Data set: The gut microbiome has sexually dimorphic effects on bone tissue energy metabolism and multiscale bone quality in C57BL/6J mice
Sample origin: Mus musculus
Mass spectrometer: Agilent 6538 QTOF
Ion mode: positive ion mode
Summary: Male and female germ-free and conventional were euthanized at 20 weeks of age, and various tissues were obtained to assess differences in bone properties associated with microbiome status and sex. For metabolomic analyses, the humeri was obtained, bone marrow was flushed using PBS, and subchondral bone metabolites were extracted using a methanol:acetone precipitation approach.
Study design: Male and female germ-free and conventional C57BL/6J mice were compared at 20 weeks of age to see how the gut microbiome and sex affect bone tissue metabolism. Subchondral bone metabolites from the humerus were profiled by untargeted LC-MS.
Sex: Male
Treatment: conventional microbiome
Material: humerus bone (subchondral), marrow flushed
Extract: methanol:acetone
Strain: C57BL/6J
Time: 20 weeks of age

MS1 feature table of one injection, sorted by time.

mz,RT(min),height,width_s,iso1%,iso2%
104.012,22.61,1.5e3,12,-,-
693.843,22.64,2.6e3,48,-,-
489.882,22.64,2.5e3,38,-,-
777.799,22.64,2.3e3,19,-,-
336.918,22.66,6.9e3,31,-,-
447.894,22.66,4.4e3,76,-,-
368.417,22.66,2.8e3,53,-,-
421.896,22.66,2.8e3,16,-,-
515.882,22.68,3.7e3,86,-,-
583.873,22.68,3.3e3,112,-,-
311.923,22.68,2.9e3,40,-,-
705.573,22.68,2.8e3,140,-,-
133.956,22.68,2.6e3,27,-,-
845.789,22.68,2.3e3,27,-,-
104.104,22.71,7.1e3,65,-,-
404.905,22.71,5.8e3,56,-,-
146.978,22.71,3.2e3,33,-,-
855.817,22.71,2.9e3,112,-,-
651.855,22.71,2.5e3,38,-,-
709.819,22.73,3.2e3,26,-,-
557.866,22.73,2.5e3,14,-,-
174.143,22.73,2.1e3,11,-,-
786.826,22.73,1.8e3,14,-,-
761.829,22.75,2.5e3,18,-,-
422.875,22.77,3.4e3,91,-,-
106.955,22.77,2.3e3,20,-,-
854.813,22.77,2.2e3,7,-,-
886.762,22.77,1.8e3,16,-,-
530.847,22.80,2.8e3,25,-,-
880.822,22.80,1.6e3,8,-,-
218.915,22.82,7.7e3,102,-,-
404.912,22.82,5.7e3,16,-,-
162.996,22.82,4.3e3,12,-,-
530.855,22.82,2.5e3,48,-,-
625.854,22.89,2.4e3,35,-,-
641.825,22.89,1.8e3,11,-,-
135.102,22.91,3.5e3,144,-,-
991.789,22.93,1.5e3,12,-,-
420.875,22.96,7.8e3,16,-,-
750.783,22.96,2.3e3,30,-,-
161.013,23.00,2.4e3,18,-,-
777.799,23.00,2.1e3,27,-,-
761.829,23.00,1.9e3,10,-,-
598.842,23.02,4.0e3,71,-,-
160.031,23.02,2.3e3,15,-,-
270.975,23.05,6.6e3,125,-,-
558.852,23.05,2.1e3,30,-,-
284.907,23.07,3.1e3,46,-,-
437.183,23.09,5.8e3,40,-,-
404.912,23.14,7.0e3,29,-,-
354.892,23.14,2.3e3,8,-,-
139.104,23.16,5.3e3,5,-,-
787.831,23.16,3.1e3,110,-,-
948.804,23.16,2.5e3,46,-,-
626.838,23.16,2.3e3,44,-,-
734.812,23.16,2.0e3,11,-,-
472.898,23.18,7.1e3,79,-,-
245.095,23.18,2.4e3,14,-,-
379.907,23.18,2.4e3,18,-,-
676.854,23.20,7.0e3,94,-,-
488.867,23.20,6.8e3,90,-,-
719.843,23.20,2.8e3,133,-,-
760.812,23.23,6.6e3,83,-,-
964.772,23.23,3.7e3,72,-,-
666.822,23.23,2.4e3,74,-,-
802.788,23.25,2.4e3,40,-,-
802.797,23.27,2.2e3,31,-,-
1016.787,23.27,1.8e3,26,-,-
420.875,23.30,8.5e3,38,-,-
352.890,23.30,6.4e3,97,-,-
1032.760,23.30,2.8e3,75,-,-
854.814,23.30,2.3e3,50,-,-
692.827,23.32,6.7e3,89,-,-
744.839,23.32,4.6e3,87,-,-
896.786,23.32,4.4e3,91,-,-
128.140,23.32,3.2e3,48,-,-
694.824,23.32,2.6e3,64,-,-
1100.747,23.32,2.5e3,82,-,-
420.882,23.34,6.9e3,38,-,-
161.013,23.34,2.0e3,12,-,-
693.843,23.34,2.0e3,11,-,-
116.102,23.36,3.4e3,67,-,-
880.818,23.36,2.8e3,48,-,-
1178.758,23.36,2.5e3,64,-,-
923.802,23.36,2.2e3,84,-,-
818.770,23.36,1.8e3,10,-,-
227.011,23.39,3.1e3,129,-,-
762.809,23.39,2.6e3,79,-,-
938.769,23.39,2.3e3,54,-,-
870.784,23.39,2.2e3,56,-,-
368.417,23.39,2.2e3,10,-,-
1168.732,23.39,1.8e3,35,-,-
540.878,23.41,8.9e3,67,-,-
1042.788,23.41,4.1e3,82,-,-
447.901,23.41,3.1e3,8,-,-
1246.747,23.41,2.0e3,30,-,-
828.802,23.45,5.2e3,61,-,-
812.830,23.50,2.7e3,76,-,-
213.139,23.50,1.9e3,11,-,-
624.837,23.52,5.5e3,101,-,-
198.121,23.55,3.9e3,25,-,-
651.855,23.55,2.7e3,48,-,-
133.956,23.57,2.1e3,37,-,-
556.848,23.59,6.0e3,46,-,-
166.133,23.61,5.4e3,12,-,-
161.013,23.64,2.2e3,26,-,-
490.861,23.64,2.0e3,26,-,-
160.031,23.64,1.9e3,10,-,-
870.776,23.66,2.3e3,16,-,-
558.852,23.66,2.2e3,26,-,-
188.026,23.68,2.0e3,8,-,-
282.271,23.70,1.9e3,11,-,-
104.012,23.70,1.4e3,11,-,-
126.973,23.73,2.3e3,11,-,-
268.257,23.75,1.8e3,7,-,-
162.996,23.82,5.9e3,14,-,-
198.125,23.86,3.8e3,46,-,-
231.058,23.86,3.2e3,18,-,-
447.894,23.86,2.5e3,68,-,-
139.117,23.89,4.4e3,20,-,-
453.157,23.89,3.1e3,10,-,-
938.763,23.89,1.4e3,16,-,-
217.103,23.91,7.3e3,16,-,-
556.848,23.91,4.1e3,38,-,-
437.190,23.93,7.8e3,20,-,-
540.887,23.93,4.5e3,18,-,-
298.022,23.95,2.8e3,53,-,-
404.912,23.98,3.5e3,30,-,-
453.164,23.98,3.5e3,23,-,-
437.183,24.00,7.8e3,34,33,-
126.969,24.00,3.4e3,45,-,-
268.257,24.00,2.1e3,10,-,-
331.204,24.00,1.8e3,11,-,-
284.907,24.02,1.9e3,30,-,-
228.949,24.02,1.9e3,16,-,-
431.913,24.02,1.7e3,10,-,-
305.154,24.04,5.2e3,63,-,-
204.058,24.07,2.4e3,8,-,-
694.824,24.07,1.8e3,15,-,-
217.041,24.09,2.0e3,10,-,-
298.965,24.11,4.0e3,59,-,-
231.053,24.11,2.8e3,18,-,-
217.097,24.14,8.6e3,11,-,-
139.104,24.18,3.2e3,20,-,-
120.078,24.20,2.1e3,22,-,-
192.155,24.25,2.2e3,42,-,-
368.417,24.25,1.7e3,14,-,-
305.148,24.27,4.2e3,12,-,-
231.058,24.27,3.1e3,15,-,-
116.106,24.27,2.6e3,10,-,-
245.095,24.27,2.6e3,41,-,-
133.956,24.27,1.8e3,10,-,-
268.257,24.27,1.7e3,18,-,-
298.016,24.29,3.2e3,14,-,-
213.007,24.29,2.1e3,20,-,-
226.210,24.34,1.8e3,22,-,-
198.121,24.36,3.2e3,22,-,-
666.813,24.36,1.4e3,18,-,-
217.097,24.39,7.3e3,34,-,-
269.991,24.39,2.3e3,31,-,-
106.955,24.39,2.1e3,16,-,-
102.324,24.39,1.3e3,10,-,-
162.996,24.41,5.6e3,16,-,-
298.965,24.41,4.4e3,8,-,-
203.061,24.41,1.7e3,11,-,-
176.035,24.41,1.6e3,15,-,-
102.222,24.41,1.5e3,15,-,-
204.058,24.43,1.6e3,14,-,-
169.163,24.45,2.3e3,27,-,-
311.002,24.48,1.7e3,38,-,-
305.148,24.50,4.3e3,7,-,-
162.008,24.52,2.0e3,15,-,-
369.252,24.54,1.9e3,7,-,-
139.104,24.54,1.9e3,7,-,-
102.215,24.57,1.8e3,22,-,-
102.257,24.57,1.4e3,11,-,-
270.975,24.59,5.3e3,11,-,-
288.150,24.59,1.7e3,25,-,-
120.078,24.59,1.3e3,16,-,-
102.362,24.59,1.2e3,10,-,-
705.573,24.64,1.7e3,20,-,-
198.121,24.66,2.7e3,16,-,-
291.116,24.66,1.6e3,14,-,-
556.848,24.68,2.6e3,22,-,-
254.244,24.68,1.7e3,22,-,-
744.848,24.68,1.6e3,16,-,-
305.148,24.70,4.1e3,10,-,-
368.417,24.73,1.2e3,14,-,-
336.925,24.75,2.5e3,12,-,-
296.289,24.75,1.7e3,11,-,-
269.985,24.77,2.4e3,16,-,-
828.802,24.79,2.2e3,10,-,-
252.959,24.79,1.6e3,10,-,-
102.299,24.79,1.4e3,7,-,-
270.975,24.82,5.0e3,7,-,-
